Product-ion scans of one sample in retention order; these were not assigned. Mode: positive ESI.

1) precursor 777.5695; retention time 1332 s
777.5685 100
775.5823 11
775.0078 8
775.5149 6

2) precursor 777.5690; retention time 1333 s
777.5706 100
775.5706 27
775.0087 6
775.5097 5

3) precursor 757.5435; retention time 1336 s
757.5424 100
755.5140 1

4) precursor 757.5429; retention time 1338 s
757.5427 100
756.5295 8
757.0292 6
758.0350 2
756.1646 1
756.9706 1

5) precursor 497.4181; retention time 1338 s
497.4173 100
495.4015 10
226.9516 3
495.3226 2

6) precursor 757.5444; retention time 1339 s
757.5438 100
419.2257 1
755.5146 1

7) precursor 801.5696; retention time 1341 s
801.5699 100
664.4576 4
665.4601 2
731.5293 2
463.2525 1
732.5338 1

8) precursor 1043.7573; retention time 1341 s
1043.7573 100
1041.7427 47
727.4963 3
761.5040 2
885.5913 2

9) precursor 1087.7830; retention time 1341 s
1087.7841 100
1085.7684 45
771.5240 4
930.6203 3
929.6185 3
805.5298 3
943.6387 2
772.5293 2
944.6414 2

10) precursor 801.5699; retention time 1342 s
801.5708 100
664.4553 4
665.4578 2
731.5295 1
463.2505 1
799.5713 1

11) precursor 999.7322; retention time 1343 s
999.7296 100
997.7170 57

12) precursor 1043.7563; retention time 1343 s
1043.7565 100
1041.7421 67
885.5960 2
1040.7327 2

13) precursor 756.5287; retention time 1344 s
756.5292 100
754.0040 2

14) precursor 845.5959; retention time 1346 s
845.5955 100
775.5552 2
776.5583 1
507.2765 1

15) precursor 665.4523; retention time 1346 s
665.4528 100
663.4359 10
663.9396 7
663.4650 5
662.9281 3
633.4249 2
632.4155 1
633.9247 1

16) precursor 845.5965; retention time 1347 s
845.5970 100
775.5543 1
507.2791 1
776.5563 1
579.3013 1

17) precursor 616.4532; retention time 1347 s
548.4662 100
549.4690 34
550.4740 6
613.9104 4
614.4078 4

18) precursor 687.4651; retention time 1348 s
687.4645 100
685.4479 9
685.9506 8
549.4676 7
655.4387 4
684.9437 3
309.2796 3
654.4340 2
550.4705 2
654.9343 2
655.9419 2
325.2733 1

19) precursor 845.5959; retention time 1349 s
845.5972 100
843.5953 1

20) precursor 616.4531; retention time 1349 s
548.4658 100
549.4697 35
550.4718 7
614.4117 5
613.9094 4
614.9131 4

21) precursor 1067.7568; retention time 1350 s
1067.7574 100
1065.7427 10
771.5225 2
843.5416 2
785.5012 1
772.5252 1
309.2791 1
844.5458 1
857.5627 1
787.5143 1
372.2751 1
786.5020 1

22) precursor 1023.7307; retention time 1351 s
1023.7300 100
1021.7136 11
799.5176 2
727.4947 2
309.2792 2
800.5220 1
741.4749 1

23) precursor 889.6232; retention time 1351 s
889.6234 100
226.9523 4
819.5799 3
820.5831 2
90.9772 2
551.3051 1
887.6265 1

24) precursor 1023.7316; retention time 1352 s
1023.7312 100
1021.7163 11
799.5185 2
309.2803 2
226.9520 1
727.5001 1
741.4764 1
90.9771 1
889.6232 1

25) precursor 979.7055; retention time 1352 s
979.7054 100
977.6899 11
755.4908 1
309.2775 1

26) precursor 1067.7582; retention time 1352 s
1067.7581 100
1065.7427 12
771.5216 3
843.5460 3
785.5020 2
309.2793 1
844.5506 1
899.6075 1

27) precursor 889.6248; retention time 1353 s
889.6229 100
226.9518 4
819.5813 2
90.9768 2
551.3037 1
820.5855 1
887.6319 1

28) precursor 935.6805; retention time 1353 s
935.6777 100
933.6600 15
865.6130 2
664.4551 1

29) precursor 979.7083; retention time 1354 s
979.7041 100
977.6886 11
755.4886 1
309.2806 1

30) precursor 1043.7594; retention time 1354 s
1043.7567 100
1041.7404 27
1040.7330 2
727.4976 2
761.5044 1

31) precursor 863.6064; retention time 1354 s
863.6078 100
551.3049 1

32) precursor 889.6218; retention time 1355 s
889.6233 100
226.9523 3
819.5818 2
551.3059 1
887.6134 1
90.9774 1

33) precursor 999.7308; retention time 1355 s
999.7318 100
997.7153 33
863.6088 4
996.7029 3
864.6102 3
283.2631 2
199.1685 2

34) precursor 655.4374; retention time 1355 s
655.4407 100
652.9487 2
621.4274 2
309.2798 2
653.4395 1
621.9294 1
305.2485 1
548.4630 1

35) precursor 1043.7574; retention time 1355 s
1043.7578 100
1041.7416 32
761.5032 3
1040.7324 3
727.4976 2

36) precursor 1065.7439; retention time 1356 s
1065.7432 100
843.5465 3
309.2796 2
771.5245 2
783.4849 1
305.2490 1
844.5510 1
310.2829 1
1063.7296 1
772.5267 1
784.4893 1
785.5007 1

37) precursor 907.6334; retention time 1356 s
907.6340 100
905.5960 3
309.2794 1
595.3322 1

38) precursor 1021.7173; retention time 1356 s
1021.7163 100
309.2798 3
799.5168 2
727.4943 1
1019.7055 1
305.2478 1
800.5228 1

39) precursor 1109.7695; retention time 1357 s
1109.7687 100
815.5493 4
887.5708 3
827.5118 3
816.5543 2
888.5769 2
309.2799 2
929.6175 1
828.5179 1
901.5886 1

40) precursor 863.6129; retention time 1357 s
863.6076 100
551.3046 1

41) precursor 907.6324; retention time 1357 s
907.6331 100
595.3284 1
905.5920 1

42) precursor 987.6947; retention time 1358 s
987.6937 100
705.4371 1
309.2775 1

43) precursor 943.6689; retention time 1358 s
943.6691 100
941.6672 1

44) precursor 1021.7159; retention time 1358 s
1021.7155 100
309.2779 3
799.5181 2
727.4990 2
310.2833 1
739.4591 1
1019.6982 1

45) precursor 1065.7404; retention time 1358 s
1065.7412 100
843.5425 3
771.5218 3
309.2783 2
844.5463 2
783.4830 2
1063.7283 1
772.5266 1
305.2475 1
199.1688 1

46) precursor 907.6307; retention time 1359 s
907.6321 100
595.3300 1
905.5851 1

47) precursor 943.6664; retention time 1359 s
943.6686 100
661.4119 1
733.4351 1

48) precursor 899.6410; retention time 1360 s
899.6442 100
339.3264 12
89.0598 2
133.0852 2
340.3299 1
177.1127 1
617.3898 1

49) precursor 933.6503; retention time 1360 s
933.6536 100
863.6058 2
595.3301 1
309.2799 1
864.6073 1
664.4536 1

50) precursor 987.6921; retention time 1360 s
987.6961 100
985.6575 1
705.4390 1

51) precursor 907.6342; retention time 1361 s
907.6322 100
595.3281 1

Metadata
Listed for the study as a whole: Alphaproteobacteria, Gammaproteobacteria, Epsilonproteobacteria, Rubrobacteridae
Mass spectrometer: maXis
This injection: material: bacterial cells; method: C18 reversed phase, positive ESI, maXis QToF; extract: acetone extract of biomass
Study: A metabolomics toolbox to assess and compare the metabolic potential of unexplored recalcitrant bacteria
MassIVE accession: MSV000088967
